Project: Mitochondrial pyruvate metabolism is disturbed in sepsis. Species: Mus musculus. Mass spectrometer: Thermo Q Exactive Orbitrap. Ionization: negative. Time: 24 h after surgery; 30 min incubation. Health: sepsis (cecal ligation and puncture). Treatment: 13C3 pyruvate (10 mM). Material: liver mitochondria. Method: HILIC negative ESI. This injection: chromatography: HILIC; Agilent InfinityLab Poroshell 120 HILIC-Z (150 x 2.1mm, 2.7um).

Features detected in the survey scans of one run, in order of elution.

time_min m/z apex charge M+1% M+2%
8.04 155.002 1.1e7 - - -
8.09 236.970 1.5e7 - - -
8.09 206.049 1.1e6 - - -
8.11 445.051 7.6e5 - - -
8.13 318.226 1.0e6 1 20 -
8.16 224.059 1.5e6 - - -
8.16 147.020 1.0e6 - - -
8.19 335.076 6.6e5 - - -
8.21 155.002 1.1e7 - - -
8.22 134.047 1.3e7 - - -
8.23 235.108 7.1e6 1 14 -
8.26 343.089 9.9e5 - - -
8.28 312.093 2.9e6 1 12 -
8.28 382.028 1.4e6 - - -
8.28 356.002 8.4e5 - - -
8.29 266.088 7.1e6 1 11 -
8.29 302.064 6.5e6 1 10 30
8.29 329.083 1.5e6 - - -
8.29 383.026 1.2e6 - - -
8.29 443.047 8.9e5 - - -
8.29 442.050 8.7e5 - - -
8.29 342.103 7.6e5 - - -
8.29 327.106 7.1e5 - - -
8.29 408.112 5.7e5 - - -
8.29 364.064 5.2e5 - - -
8.30 370.135 1.8e6 1 18 -
8.30 354.103 1.7e6 1 15 -
8.30 384.023 7.1e5 - - -
8.30 357.113 5.4e5 - - -
8.31 221.092 3.5e6 - - -
8.31 283.027 6.5e5 - - -
8.31 402.132 6.1e5 - - -
8.31 483.132 5.4e5 - - -
8.33 240.121 5.6e5 - - -
8.36 155.002 1.2e7 - - -
8.36 203.023 4.9e5 - - -
8.39 341.106 1.7e6 1 15 -
8.39 240.870 8.4e5 - - -
8.39 305.021 6.6e5 - - -
8.39 234.871 5.1e5 - - -
8.40 316.977 5.1e6 - - -
8.40 401.128 3.6e6 - - -
8.40 172.957 1.4e6 - - -
8.40 251.103 1.2e6 - - -
8.40 398.980 1.1e6 - - -
8.40 290.952 9.5e5 - - -
8.40 292.129 8.7e5 - - -
8.41 236.970 1.5e7 - - -
8.41 201.025 3.1e6 - - -
8.41 116.972 8.6e5 - - -
8.42 115.921 1.0e7 - - -
8.43 254.014 9.4e5 - - -
8.44 175.024 1.7e6 - - -
8.44 142.998 1.3e6 - - -
8.44 299.004 1.0e6 - - -
8.44 228.993 6.8e5 - - -
8.46 99.009 2.2e6 - - -
8.46 399.978 1.2e6 - - -
8.47 317.975 7.5e6 1 8 -
8.47 94.980 2.7e6 - - -
8.48 217.002 7.6e6 - - -
8.48 185.043 3.1e6 - - -
8.48 226.996 2.2e6 - - -
8.48 318.972 1.8e6 - - -
8.48 169.012 1.5e6 - - -
8.48 173.009 1.2e6 - - -
8.48 143.991 8.4e5 - - -
8.48 172.134 7.9e5 - - -
8.48 238.869 5.2e5 - - -
8.49 156.001 6.7e5 - - -
8.50 245.042 6.4e6 1 7 -
8.50 94.030 2.5e6 - - -
8.50 270.941 8.0e5 - - -
8.50 118.030 6.9e5 - - -
8.51 155.002 1.2e7 - - -
8.51 115.921 1.1e7 - - -
8.51 101.024 6.4e6 - - -
8.51 75.009 6.0e6 - - -
8.51 90.019 4.9e6 - - -
8.51 89.024 4.6e6 - - -
8.51 236.976 1.8e6 - - -
8.51 221.955 6.9e5 - - -
8.51 236.979 5.4e5 - - -
8.52 223.019 2.4e6 - - -
8.52 218.006 5.0e5 - - -
8.54 96.969 1.6e7 - - -
8.54 103.040 1.5e7 - - -
8.54 211.929 3.0e6 - - -
8.54 89.926 5.9e5 - - -
8.55 235.977 2.7e6 - - -
8.57 207.952 7.3e5 - - -
8.58 157.012 8.4e5 - - -
8.58 262.969 6.3e5 - - -
8.59 237.971 8.0e5 - - -
8.60 117.928 4.1e6 - - -
8.60 293.931 7.8e5 - - -
8.61 208.949 5.0e6 - - -
8.61 231.098 3.4e6 1 9 -
8.61 218.980 1.2e6 - - -
8.61 219.978 1.0e6 - - -
8.61 147.030 7.2e5 - - -
8.61 237.870 5.1e5 - - -
8.63 174.113 1.6e6 - - -
8.63 141.015 1.2e6 - - -
8.64 155.002 1.2e7 - - -
8.64 265.118 1.8e6 1 15 -
8.64 308.097 1.1e6 - - -
8.64 164.066 7.8e5 - - -
8.64 191.947 7.0e5 - - -
8.65 87.009 8.2e6 - - -
8.65 75.009 7.0e6 - - -
8.65 130.944 5.6e6 - - -
8.65 90.019 5.4e6 - - -
8.65 182.076 4.0e6 - - -
8.65 158.939 6.2e5 - - -
8.66 115.921 1.3e7 - - -
8.66 101.024 6.8e6 - - -
8.66 122.025 3.8e6 - - -
8.66 114.934 1.9e6 - - -
8.66 153.055 1.4e6 - - -
8.66 279.565 1.2e6 - - -
8.66 118.927 1.2e6 - - -
8.66 190.949 1.0e6 - - -
8.66 237.949 8.4e5 - - -
8.67 560.140 1.8e6 1 19 -
8.67 175.962 6.9e5 - - -
8.67 240.967 6.6e5 - - -
8.67 582.122 5.9e5 - - -
8.70 78.959 1.0e7 - - -
8.70 396.113 1.9e6 1 13 -
8.70 161.913 1.1e6 - - -
8.71 295.910 2.4e6 - - -
8.72 388.084 2.4e6 1 14 -
8.72 254.958 1.1e6 - - -
8.73 404.058 8.4e6 1 12 -
8.73 342.057 4.1e6 1 13 33
8.73 369.077 1.9e6 1 13 -
8.73 426.040 9.5e5 - - -
8.73 220.082 6.4e5 - - -
8.73 298.175 5.7e5 - - -
8.73 613.173 5.4e5 - - -
8.73 194.967 5.3e5 - - -
8.73 377.912 5.1e5 - - -
8.74 213.908 1.1e7 1 2 -
8.74 376.134 1.9e6 1 17 -
8.74 355.930 9.8e5 - - -
8.74 98.974 7.9e5 - - -
8.74 168.920 7.1e5 - - -
8.74 296.907 5.7e5 - - -
8.74 502.036 5.1e5 - - -
8.75 216.928 5.1e6 - - -
8.75 294.912 1.5e6 - - -
8.75 260.974 1.2e6 - - -
8.75 181.947 6.7e5 - - -
8.75 176.936 4.4e6 - - -
8.75 186.884 2.4e6 - - -
8.75 280.167 2.1e6 1 12 -
8.75 439.084 1.1e6 - - -
8.75 198.917 1.1e6 - - -
8.75 222.998 1.1e6 - - -
8.75 206.967 9.0e5 - - -
8.75 310.886 8.8e5 - - -
8.75 196.894 8.2e5 - - -
8.75 333.865 6.5e5 - - -
8.75 292.922 5.8e5 - - -
8.76 78.959 1.5e7 - - -
8.76 178.972 9.7e6 - - -
8.76 194.946 8.2e6 - - -
8.76 212.910 7.4e6 1 3 37
8.76 174.947 3.3e6 - - -
8.76 207.050 3.2e6 1 7 -
8.76 311.883 2.2e6 - - -
8.76 273.928 1.2e6 - - -
8.76 314.904 9.8e5 - - -
8.76 209.066 8.8e5 - - -
8.76 201.016 5.9e5 - - -
8.76 187.882 5.4e5 - - -
8.77 236.970 1.3e7 - - -
8.77 185.886 1.4e6 - - -
8.77 238.980 5.4e5 - - -
8.77 250.865 5.4e5 - - -
8.78 191.019 1.2e6 - - -
8.80 175.063 1.3e6 - - -
8.80 156.991 9.5e5 - - -
8.80 173.056 7.1e5 - - -
8.80 122.045 5.7e5 - - -
8.81 152.996 4.3e6 - - -
8.81 368.151 5.2e5 - - -
8.83 124.991 4.5e6 - - -
8.83 318.226 4.0e6 1 17 -
8.83 146.046 2.5e6 - - -
8.83 304.211 9.3e5 - - -
8.83 148.052 5.6e5 - - -
8.84 332.138 5.8e5 - - -
8.85 189.863 1.7e6 - - -
8.85 298.141 1.2e6 1 14 35
8.85 294.182 9.8e5 - - -
8.86 78.959 6.0e6 - - -
8.86 211.929 4.7e6 1 4 33
8.86 210.931 3.0e6 1 5 24
8.86 134.894 2.8e6 - - -
8.86 132.946 1.9e6 - - -
8.86 187.884 1.6e6 - - -
8.86 116.972 1.4e6 - - -
8.86 270.138 9.0e5 - - -
8.86 232.087 8.7e5 - - -
8.86 188.866 7.4e5 - - -
8.86 127.873 7.2e5 - - -
8.86 70.946 7.2e5 - - -
8.86 72.943 7.0e5 - - -
8.86 134.943 6.8e5 - - -
8.86 322.169 5.9e5 - - -
8.86 272.135 5.9e5 - - -
8.86 272.154 5.5e5 - - -
8.87 92.034 1.3e7 - - -
8.87 154.928 1.3e6 - - -
8.87 189.881 1.1e6 - - -
8.87 136.891 9.3e5 - - -
8.87 321.229 7.8e5 1 23 32
8.87 163.840 5.8e5 - - -
8.87 128.871 5.0e5 - - -
8.88 89.024 7.1e6 - - -
8.88 139.080 4.7e6 - - -
8.88 128.035 3.8e6 - - -
8.88 229.082 1.5e6 - - -
8.88 242.077 5.6e5 - - -
8.88 234.084 5.1e5 - - -
8.89 194.095 1.6e6 - - -
8.89 377.083 1.3e6 1 15 30
8.89 293.931 7.4e5 - - -
8.89 165.837 6.0e5 - - -
8.89 310.104 5.7e5 - - -
8.90 326.063 1.8e6 - - -
8.90 72.993 1.8e6 - - -
8.90 210.090 9.7e5 - - -
8.90 130.957 8.6e5 - - -
8.90 328.060 5.3e5 - - -
8.91 184.928 5.6e5 - - -
8.92 149.993 7.8e5 - - -
8.92 338.107 6.3e5 - - -
8.93 103.040 1.5e7 - - -
8.93 236.970 1.0e7 - - -
8.93 91.031 2.1e6 - - -
8.94 115.921 1.2e7 - - -
8.94 227.139 6.0e6 - - -
8.94 130.014 1.7e6 - - -
8.94 122.907 5.8e5 - - -
8.95 113.024 2.2e6 - - -
8.96 139.080 1.3e7 - - -
8.96 128.035 8.2e6 - - -
8.97 205.962 6.3e5 - - -
8.97 245.930 5.8e5 - - -
8.98 207.975 3.6e6 - - -
8.98 211.993 3.4e6 - - -
8.98 208.972 3.1e6 - - -
8.98 190.011 2.8e6 - - -
8.98 187.072 1.3e6 - - -
8.98 94.039 8.4e5 - - -
8.98 228.142 7.8e5 - - -
8.98 204.965 7.4e5 - - -
8.98 208.983 6.7e5 - - -
8.98 250.023 5.6e5 - - -
8.98 384.268 5.0e5 - - -
8.99 174.037 9.2e6 1 2 -
8.99 207.057 5.3e6 - - -
8.99 188.022 1.8e6 - - -
8.99 243.097 1.4e6 - - -
8.99 240.995 8.4e5 - - -
8.99 237.924 5.2e5 - - -
8.99 187.001 5.1e5 - - -
9.00 204.047 2.2e6 - - -
9.00 171.027 1.9e6 - - -
9.00 383.128 8.1e5 - - -
9.00 116.035 7.0e5 - - -
9.00 241.993 6.1e5 - - -
9.00 190.032 5.7e5 - - -
9.00 388.063 5.1e5 - - -
9.00 138.074 2.0e6 - - -
9.00 209.970 1.4e6 - - -
9.00 434.149 8.1e5 - - -
9.00 138.077 6.5e5 - - -
9.00 256.040 6.2e5 - - -
9.03 372.089 9.7e5 - - -
9.03 353.081 6.6e5 - - -
9.03 221.083 5.2e5 - - -
9.04 203.082 3.3e6 1 9 -
9.04 177.012 1.1e6 - - -
9.04 144.030 6.7e5 - - -
9.05 202.032 1.6e6 - - -
9.07 218.063 1.3e6 - - -
9.07 210.038 5.7e5 - - -
9.08 113.024 2.4e6 - - -
9.08 144.045 5.4e5 - - -
9.11 245.113 6.2e6 1 11 -
9.11 122.025 4.5e6 - - -
9.12 115.921 1.4e7 - - -
9.12 87.009 1.4e7 - - -
9.12 235.973 1.3e7 - - -
9.12 101.024 8.1e6 - - -
9.12 236.970 7.8e6 - - -
9.12 90.019 6.8e6 - - -
9.12 130.944 6.5e6 - - -
9.18 236.970 7.8e6 - - -
9.19 264.107 1.2e7 1 12 -
9.19 99.009 1.6e6 - - -
9.19 286.089 1.5e6 - - -
9.20 105.047 1.1e6 - - -
9.21 229.011 6.2e6 - - -
9.24 145.062 1.1e6 - - -
9.25 117.928 4.2e6 - - -
9.25 223.019 1.8e6 - - -
9.25 158.046 6.0e5 - - -
9.27 157.012 8.3e5 - - -
9.27 100.040 5.1e5 - - -
9.28 259.021 1.2e6 - - -
9.29 249.054 1.7e6 - - -
9.29 289.031 8.3e5 - - -
9.30 345.273 5.8e5 - - -
9.31 105.047 5.0e6 - - -
9.31 402.131 5.7e5 - - -
9.33 341.106 1.9e6 - - -
9.33 302.232 1.6e6 - - -
9.33 234.871 5.3e5 - - -
9.34 117.056 5.2e6 1 6 -
9.34 300.125 1.9e6 1 12 -
9.34 143.991 1.2e6 - - -
9.34 139.037 6.7e5 - - -
9.34 346.294 5.7e5 - - -
9.35 185.043 4.3e6 - - -
9.35 136.991 7.0e5 - - -
9.35 164.895 5.8e5 - - -
9.35 110.025 5.3e5 - - -
9.36 142.051 7.7e5 - - -
9.37 130.087 6.0e5 - - -
9.38 169.017 2.1e6 - - -
9.38 159.894 9.0e5 - - -
9.38 213.037 8.6e5 - - -
9.38 161.894 5.4e5 - - -
9.39 401.128 3.9e6 - - -
9.39 265.118 2.4e6 1 13 -
9.39 300.038 1.8e6 - - -
9.39 188.092 1.6e6 - - -
9.39 231.098 9.3e5 - - -
9.39 168.066 8.1e5 - - -
9.39 186.077 7.3e5 - - -
9.39 204.903 7.2e5 - - -
9.39 274.128 6.4e5 - - -
9.41 234.134 1.4e6 1 12 -
9.41 105.019 8.2e5 - - -
9.42 99.009 1.9e6 - - -
9.48 113.024 2.6e6 - - -
9.48 104.043 1.7e6 - - -
9.49 105.047 1.4e7 1 11 1
9.49 189.056 4.0e6 - - -
9.49 131.035 3.3e6 - - -
9.49 169.012 3.0e6 - - -
9.49 217.051 7.8e5 - - -
9.49 137.024 6.6e5 - - -
9.49 100.004 6.5e5 - - -
9.49 233.082 6.3e5 - - -
9.49 187.049 2.3e6 1 12 -
9.49 159.102 1.1e6 - - -
9.49 222.994 4.9e5 - - -
9.51 75.009 1.0e7 1 2 -
9.51 101.024 1.0e7 - - -
9.51 119.035 6.4e6 - - -
9.51 115.040 3.6e6 - - -
9.51 86.061 6.7e5 - - -
9.52 122.025 5.5e6 - - -
9.52 99.009 1.8e6 - - -
9.52 162.893 1.4e6 - - -
9.53 158.893 5.2e5 - - -
9.54 171.006 5.3e6 - - -
9.54 121.029 3.3e6 - - -
9.55 116.927 7.5e5 - - -
9.55 361.994 5.0e5 - - -
9.56 237.870 6.0e5 - - -
9.57 307.072 7.0e5 - - -
9.58 505.269 1.4e6 - - -
9.58 613.159 7.9e5 1 24 -
9.58 307.074 6.0e5 - - -
9.59 328.056 9.5e6 1 11 5
9.59 155.001 9.4e6 - - -
9.59 362.991 8.2e5 - - -
9.59 404.051 6.9e5 - - -
9.59 304.059 5.7e5 - - -
9.60 101.024 1.0e7 - - -
9.60 134.894 1.2e6 - - -
9.60 85.029 1.2e6 - - -
9.61 130.944 8.6e6 - - -
9.61 360.121 8.8e5 - - -
9.61 214.181 6.8e5 - - -
9.62 272.087 1.0e6 - - -
9.62 306.065 7.0e5 - - -
9.62 189.040 6.6e5 - - -
9.62 338.064 5.4e5 - - -
9.63 113.926 1.1e6 - - -
9.63 238.869 5.8e5 - - -
9.63 169.050 5.2e5 - - -
9.64 131.944 1.1e6 - - -
